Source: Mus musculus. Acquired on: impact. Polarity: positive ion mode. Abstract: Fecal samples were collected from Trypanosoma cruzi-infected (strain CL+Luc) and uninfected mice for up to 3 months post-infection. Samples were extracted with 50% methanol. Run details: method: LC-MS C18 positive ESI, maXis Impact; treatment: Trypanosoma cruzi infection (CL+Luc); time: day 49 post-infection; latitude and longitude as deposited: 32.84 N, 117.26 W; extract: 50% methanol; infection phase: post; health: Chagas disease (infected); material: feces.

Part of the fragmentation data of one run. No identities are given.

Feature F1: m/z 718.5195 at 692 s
m/z 714.9805 52; 679.4616 70; 621.4215 71; 563.3757 69; 505.3369 84; 496.3330 68; 467.3127 100; 447.2945 83; 438.2921 88; 409.2697 67; 389.2536 73; 380.2484 49; 175.1371 59; 117.0960 74.

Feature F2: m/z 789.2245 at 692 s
m/z 740.5134 83; 737.5095 56; 725.8373 53; 725.5001 65; 562.3736 66; 533.3499 53; 505.3375 74; 504.3259 51; 475.3067 100; 446.2903 85; 438.2917 55; 417.2658 66; 175.1366 54; 117.0953 65.

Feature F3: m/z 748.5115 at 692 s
m/z 746.1758 3; 745.8408 2; 745.5040 4; 745.1748 6; 744.8353 6; 744.5085 2; 727.1746 4; 726.8380 14; 726.5040 37; 726.1706 68; 725.9966 2; 725.8342 100; 725.6909 2; 725.5001 85.

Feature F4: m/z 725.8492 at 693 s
m/z 679.4610 74; 621.4199 66; 563.3783 65; 554.3753 51; 525.3546 72; 505.3373 63; 496.3333 86; 467.8145 50; 467.3126 93; 447.2947 81; 438.2916 100; 409.2700 80; 389.2541 56; 380.2490 62.

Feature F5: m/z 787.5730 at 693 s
m/z 725.5008 69; 679.4612 72; 562.3706 62; 533.3492 71; 505.3369 76; 504.3281 77; 475.3076 100; 467.3156 69; 447.2973 65; 446.2884 90; 389.2550 61; 175.1382 83; 157.1261 78; 117.0964 74.

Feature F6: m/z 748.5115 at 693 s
m/z 746.1780 2; 745.8406 3; 745.5092 3; 745.1808 9; 744.8394 9; 744.5085 2; 727.1716 5; 726.8400 15; 726.5056 33; 726.1702 66; 725.9780 1; 725.8361 100; 725.6118 2; 725.5004 82.

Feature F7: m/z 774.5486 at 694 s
m/z 726.5043 26; 726.1710 48; 725.8342 100; 725.4995 76; 563.3828 25; 540.3601 24; 482.3208 25; 467.3149 34; 453.2974 24; 438.2916 24; 424.2762 30; 409.2725 24; 175.1372 21; 117.0951 27.

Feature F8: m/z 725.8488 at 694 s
m/z 679.4619 85; 621.4196 70; 563.3771 61; 554.3749 49; 525.3533 69; 505.3371 62; 496.3318 82; 467.3118 100; 447.2954 85; 438.2907 97; 409.2702 82; 389.2531 63; 380.2496 61; 117.0957 53.

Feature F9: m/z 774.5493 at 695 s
m/z 726.1683 86; 725.8344 100; 725.4985 94; 679.4562 37; 569.3801 40; 540.3584 47; 511.3399 48; 496.3360 32; 482.3185 36; 467.3108 37; 453.2988 37; 438.2927 32; 424.2743 39; 395.2564 32.

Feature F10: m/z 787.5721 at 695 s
m/z 740.5076 93; 679.4618 90; 563.3775 76; 562.3747 100; 505.3344 78; 504.3327 89; 475.3076 88; 447.2917 77; 446.2901 78; 438.2937 86; 417.2682 89; 409.2682 95; 405.2500 100; 117.0959 88.

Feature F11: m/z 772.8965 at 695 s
m/z 737.5016 31; 726.5024 31; 726.1677 55; 725.8343 100; 725.5024 74; 679.4596 26; 511.3362 32; 496.3314 36; 467.3152 29; 453.2990 29; 438.2914 32; 424.2745 28; 395.2538 35; 117.0961 51.

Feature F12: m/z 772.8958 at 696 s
m/z 737.5008 33; 726.1654 68; 725.8340 100; 725.4948 73; 511.3365 37; 496.3334 36; 482.3201 47; 467.3130 42; 453.2962 37; 447.2953 36; 438.2923 44; 424.2750 34; 395.2509 35; 117.0960 53.

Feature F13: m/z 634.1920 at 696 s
m/z 632.4156 23; 631.4030 43; 631.1779 17; 630.6753 20; 540.3636 15; 504.3270 20; 482.3110 16; 467.3131 15; 453.2948 22; 395.2533 21; 333.1921 15; 226.9555 100; 158.9665 48; 90.9817 23.

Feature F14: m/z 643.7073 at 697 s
m/z 641.4191 67; 640.9222 63; 640.4120 100; 577.3797 55; 563.3876 60; 547.3617 62; 526.3484 53; 511.3404 53; 489.3152 56; 439.2954 52; 438.2899 48; 431.2787 81; 409.2702 55; 151.0878 55.

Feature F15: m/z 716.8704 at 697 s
m/z 715.2285 50; 714.9778 100; 714.7275 96; 714.4794 66; 525.3538 26; 505.3362 28; 496.3322 41; 467.3105 40; 447.2949 48; 438.2914 44; 409.2686 29; 389.2525 29; 380.2467 32; 117.0963 28.

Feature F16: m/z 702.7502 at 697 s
m/z 700.4707 53; 699.9695 43; 699.4541 51; 642.4330 33; 526.3406 34; 505.3395 35; 475.3091 47; 447.2976 39; 438.2921 39; 380.2433 33; 226.9569 100; 158.9677 35; 157.1287 36; 117.0970 50.

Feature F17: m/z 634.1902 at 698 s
m/z 632.4114 20; 631.4075 40; 584.3839 21; 548.3505 19; 461.2908 18; 453.2959 33; 438.2870 19; 402.7593 19; 395.2587 20; 389.2442 19; 388.2442 20; 380.2523 19; 226.9543 100; 158.9686 42.

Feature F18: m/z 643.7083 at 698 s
m/z 641.4235 56; 640.9092 83; 640.4096 100; 595.3672 56; 577.3740 57; 554.3741 58; 525.3531 55; 496.3282 93; 467.3137 72; 461.3010 57; 460.3057 54; 438.2876 96; 431.2790 70; 117.0961 61.

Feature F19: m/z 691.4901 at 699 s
m/z 689.7096 40; 689.4551 100; 689.2028 53; 688.9508 77; 555.3716 35; 490.3112 28; 483.3059 28; 475.3055 29; 439.2761 29; 438.2903 34; 425.2635 31; 417.2681 28; 410.2573 27; 117.0945 35.

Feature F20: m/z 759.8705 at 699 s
m/z 740.5073 99; 740.1699 100; 737.5037 71; 679.4592 70; 518.3434 85; 489.3207 95; 467.3111 73; 460.3021 73; 447.2927 77; 438.2875 86; 431.2791 90; 409.2657 84; 402.2600 71; 175.1366 78.

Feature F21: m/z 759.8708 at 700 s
m/z 740.5062 63; 740.1746 63; 737.5038 59; 518.3417 71; 496.3318 65; 467.3115 82; 460.3034 68; 447.2927 63; 438.2900 61; 433.2815 66; 431.2826 99; 409.2709 100; 402.2593 60; 175.1361 72.

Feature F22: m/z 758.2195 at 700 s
m/z 755.1796 69; 665.4438 72; 505.3369 70; 496.3340 74; 467.3148 82; 460.3038 88; 447.2945 77; 438.2922 100; 433.2784 71; 431.2838 74; 402.2607 74; 389.2522 89; 380.2475 87; 117.0956 88.

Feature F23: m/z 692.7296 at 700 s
m/z 689.4503 89; 613.4033 97; 555.3649 74; 540.3602 75; 533.3529 70; 468.3040 84; 467.3077 68; 439.2728 92; 403.2502 77; 388.2441 100; 226.9560 79; 177.1155 73; 117.0969 95; 115.0807 84.

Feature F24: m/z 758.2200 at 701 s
m/z 737.5054 61; 563.3766 69; 525.3550 68; 518.3478 70; 489.3252 83; 467.3127 83; 460.3051 70; 447.2972 64; 438.2923 82; 431.2794 65; 409.2716 64; 402.2614 60; 175.1367 76; 117.0961 100.

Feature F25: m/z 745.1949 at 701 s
m/z 737.5033 15; 726.5051 25; 726.1693 64; 725.8361 100; 725.5000 81; 563.3796 12; 525.3549 13; 496.3329 18; 467.3123 20; 447.2957 11; 438.2894 15; 409.2715 17; 380.2486 12; 186.1280 12.

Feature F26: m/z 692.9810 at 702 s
m/z 691.4589 72; 583.4000 80; 577.3834 82; 569.3783 77; 555.3621 100; 554.3683 71; 533.3426 64; 511.3387 62; 504.3287 66; 482.3193 70; 467.3046 68; 446.2873 98; 175.1377 82; 117.0958 97.

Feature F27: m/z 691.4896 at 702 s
m/z 689.4611 99; 689.2091 100; 688.9578 56; 679.4518 54; 678.4558 53; 570.3697 57; 554.3746 71; 511.3406 55; 475.3115 69; 467.3152 65; 447.2896 53; 175.1365 63; 117.0960 81; 115.0805 60.

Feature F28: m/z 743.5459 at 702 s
m/z 741.1833 35; 740.8477 65; 740.5109 100; 740.1766 61; 737.5043 20; 726.1683 30; 725.8347 71; 725.4995 84; 496.3336 22; 467.3087 21; 447.2957 19; 438.2929 26; 409.2729 29; 380.2491 21.

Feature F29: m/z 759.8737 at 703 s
m/z 737.5084 77; 679.4608 67; 518.3459 81; 496.3324 75; 489.3259 88; 467.3127 70; 460.3032 88; 447.2958 63; 438.2928 100; 431.2832 78; 409.2693 84; 402.2622 65; 175.1379 64; 117.0954 89.

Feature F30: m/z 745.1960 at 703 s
m/z 737.5026 28; 726.5029 25; 726.1705 55; 725.8350 100; 725.5021 83; 554.3750 27; 525.3570 29; 505.3386 28; 496.3321 34; 467.3122 36; 447.2959 36; 438.2927 35; 409.2701 38; 380.2481 25.

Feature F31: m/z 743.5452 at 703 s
m/z 741.1838 35; 740.8439 64; 740.5095 100; 740.1763 53; 737.5045 33; 725.8359 60; 725.5002 78; 525.3509 35; 505.3382 37; 496.3324 40; 467.3138 38; 447.2950 35; 438.2917 47; 409.2708 36.

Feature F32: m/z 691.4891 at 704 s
m/z 689.4531 100; 689.2109 43; 577.3685 43; 562.3687 48; 554.3697 44; 505.3335 51; 467.8133 43; 447.2911 49; 438.2930 43; 417.2669 53; 226.9580 45; 175.1367 52; 117.0957 70; 115.0794 46.

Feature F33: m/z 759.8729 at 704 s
m/z 737.5052 74; 679.4618 69; 665.4417 60; 525.3543 66; 505.3367 73; 496.3316 75; 489.3241 100; 467.3123 83; 460.3006 64; 438.2881 83; 431.2827 96; 409.2695 89; 402.2624 87; 117.0950 77.

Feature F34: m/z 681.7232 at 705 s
m/z 679.4583 51; 678.4526 100; 642.4210 53; 562.3666 67; 533.3529 56; 482.3135 64; 475.3090 65; 446.2855 76; 432.2753 54; 417.2534 57; 395.2509 50; 388.2441 48; 133.0897 74; 115.0788 59.

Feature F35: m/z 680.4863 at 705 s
m/z 678.4468 36; 678.4051 39; 678.2020 39; 677.9540 41; 677.4081 100; 598.3959 29; 570.3690 25; 533.3519 29; 497.3258 28; 475.3062 34; 447.2804 26; 439.2800 22; 175.1370 32; 133.0896 24.

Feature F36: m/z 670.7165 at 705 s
m/z 667.7888 26; 667.6966 48; 667.4476 100; 667.1985 80; 656.4349 37; 655.9391 28; 635.4120 26; 562.3691 33; 555.3655 34; 533.3459 38; 504.3288 32; 475.3056 27; 453.2928 37; 446.2873 29.

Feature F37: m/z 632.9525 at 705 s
m/z 631.4081 100; 621.4252 41; 609.3884 41; 554.8785 47; 554.3790 55; 547.3691 40; 525.3493 50; 496.3344 57; 489.3230 40; 467.3108 71; 461.2945 50; 380.2454 43; 226.9540 83; 158.9686 62.

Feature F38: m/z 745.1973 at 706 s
m/z 737.5042 74; 679.4627 65; 554.3741 53; 525.3526 76; 505.3369 55; 496.3316 90; 467.8119 52; 467.3107 98; 447.2939 76; 438.2911 100; 409.2701 82; 389.2519 52; 380.2492 62; 117.0952 51.

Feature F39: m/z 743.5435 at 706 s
m/z 740.5038 73; 737.5049 73; 679.4603 60; 621.4185 60; 525.3547 73; 505.3349 74; 496.3306 81; 467.3116 90; 447.2946 66; 438.2904 100; 409.2705 86; 389.2520 53; 380.2476 60; 117.0957 50.

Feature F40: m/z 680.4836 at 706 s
m/z 678.4562 30; 678.4139 48; 677.4092 100; 664.4349 31; 599.3867 26; 577.3763 26; 526.3391 29; 511.3347 34; 505.3254 28; 490.3137 28; 475.3054 27; 446.2862 26; 373.2393 26; 175.1359 33.

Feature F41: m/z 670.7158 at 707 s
m/z 667.6998 73; 667.4505 100; 667.1972 100; 642.4240 54; 591.3917 62; 540.3588 57; 533.3502 80; 519.3369 63; 475.3108 55; 468.2961 73; 424.2728 64; 403.2505 57; 388.2437 62; 381.2349 53.

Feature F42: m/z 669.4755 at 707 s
m/z 667.7918 27; 667.4426 78; 667.2014 55; 666.9461 84; 666.7134 55; 666.4562 100; 666.2076 76; 665.9549 40; 577.3740 26; 504.3281 31; 417.2685 22; 381.2375 28; 226.9528 35; 158.9694 29.

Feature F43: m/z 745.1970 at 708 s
m/z 737.5043 72; 679.4613 65; 621.4192 52; 554.3745 52; 525.3527 64; 505.3360 51; 496.3329 81; 467.8137 47; 467.3112 100; 447.2948 70; 438.2911 91; 409.2707 76; 389.2529 53; 380.2500 51.

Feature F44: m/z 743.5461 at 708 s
m/z 737.5049 87; 679.4604 64; 621.4209 61; 563.3779 51; 554.3743 58; 525.3541 74; 505.3381 59; 496.3319 94; 467.3120 88; 447.2943 82; 438.2901 100; 409.2707 72; 389.2545 60; 380.2490 58.

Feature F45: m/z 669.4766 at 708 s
m/z 667.4500 42; 667.2028 38; 666.9512 30; 666.7064 44; 666.4559 80; 666.2082 100; 665.9558 43; 606.4043 22; 555.3645 22; 497.3243 25; 490.3169 23; 417.2671 25; 226.9528 36; 117.0952 26.

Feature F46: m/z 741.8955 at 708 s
m/z 737.5027 83; 679.4612 69; 621.4206 63; 563.3784 50; 554.3732 62; 525.3537 69; 505.3376 68; 496.8348 52; 496.3333 85; 467.3116 100; 447.2942 73; 438.2918 97; 409.2701 93; 389.2532 56.

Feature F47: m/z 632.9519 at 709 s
m/z 631.4025 85; 609.3892 30; 606.4052 36; 583.8986 32; 548.3593 34; 525.3554 32; 496.3293 51; 467.3073 38; 438.2888 37; 409.2691 51; 226.9557 94; 158.9680 100; 117.0953 30; 90.9819 44.

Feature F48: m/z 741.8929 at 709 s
m/z 737.5037 80; 679.4623 62; 621.4204 52; 563.3770 47; 554.3729 54; 525.3521 71; 505.3364 57; 496.3329 91; 467.3117 100; 447.2957 69; 438.2903 94; 409.2694 83; 389.2530 53; 380.2490 54.

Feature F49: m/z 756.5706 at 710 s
m/z 737.5034 71; 525.3549 74; 518.3442 100; 496.3316 74; 489.3253 88; 467.3118 81; 460.3018 93; 447.2947 67; 438.2925 89; 433.2772 69; 431.2830 86; 409.2715 86; 402.2630 68; 117.0954 73.

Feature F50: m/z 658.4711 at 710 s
m/z 656.6981 46; 656.4419 85; 656.1890 100; 655.9392 45; 623.4078 23; 562.3768 22; 555.3759 23; 533.8444 22; 511.3449 22; 497.3216 38; 447.2964 22; 439.2795 37; 388.2458 27; 381.2365 21.

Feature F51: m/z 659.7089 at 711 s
m/z 656.4412 100; 656.1928 100; 598.3994 63; 591.3946 86; 579.3751 64; 540.3583 60; 511.3351 82; 497.3247 72; 475.3067 77; 453.2952 63; 439.2886 73; 424.2807 79; 417.2702 90; 402.2631 62.

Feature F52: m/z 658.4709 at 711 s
m/z 656.6872 64; 656.4420 93; 656.1907 62; 655.9423 100; 620.4133 51; 577.8789 43; 540.3589 49; 511.3396 50; 482.3217 63; 475.3131 64; 453.2933 49; 439.2791 45; 402.2606 52; 381.2376 48.

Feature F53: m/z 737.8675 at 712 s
m/z 679.4603 94; 621.4205 74; 563.3773 92; 554.3730 58; 525.3510 79; 505.3368 87; 496.3326 100; 467.3116 98; 447.2961 100; 438.2901 100; 409.2700 75; 389.2526 91; 175.1385 64; 117.0951 97.

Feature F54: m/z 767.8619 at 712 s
m/z 765.5109 3; 765.1794 3; 764.8638 4; 764.5197 8; 764.1876 7; 746.8546 3; 746.5106 6; 746.1854 18; 745.8497 37; 745.5137 64; 745.4280 3; 745.1807 100; 744.8480 93; 226.9552 3.

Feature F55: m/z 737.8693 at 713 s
m/z 679.4632 82; 621.4223 62; 563.3791 65; 525.3552 64; 505.3365 69; 496.3328 78; 467.3116 100; 447.2947 76; 438.2927 97; 409.2714 89; 389.2533 66; 380.2519 67; 175.1380 55; 117.0965 86.

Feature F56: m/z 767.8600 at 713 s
m/z 765.5036 3; 765.2004 3; 764.8604 4; 764.5232 6; 764.1928 5; 746.5177 4; 746.1869 14; 745.8517 36; 745.5184 68; 745.1831 100; 745.0878 2; 744.9431 3; 744.8506 85; 226.9556 4.

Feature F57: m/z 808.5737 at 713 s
m/z 760.1962 70; 759.8567 78; 759.5266 77; 745.1832 100; 744.8436 68; 621.4205 57; 562.3711 53; 496.3357 58; 475.3080 75; 467.3110 63; 446.2877 67; 438.2913 60; 157.1295 63; 117.0957 50.

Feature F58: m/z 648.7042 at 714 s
m/z 646.4372 93; 645.6873 69; 645.4355 100; 645.1811 75; 569.3860 36; 540.3609 49; 504.3275 34; 453.2997 38; 446.2903 59; 424.2692 35; 417.2646 33; 395.2575 38; 359.2228 35; 226.9541 39.

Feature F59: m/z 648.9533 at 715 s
m/z 647.4330 100; 646.9385 24; 646.4321 52; 645.6870 22; 645.4379 44; 583.9025 21; 569.3854 25; 490.3247 23; 489.3344 22; 453.2946 26; 395.2623 31; 388.2434 23; 347.2052 22; 226.9528 26.

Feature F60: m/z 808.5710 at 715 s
m/z 759.8557 60; 745.1791 72; 744.8503 86; 621.4211 58; 563.3835 56; 525.3497 59; 505.3321 56; 504.3303 61; 446.2867 95; 438.2884 65; 409.2744 70; 388.2466 88; 175.1368 100; 99.0857 64.
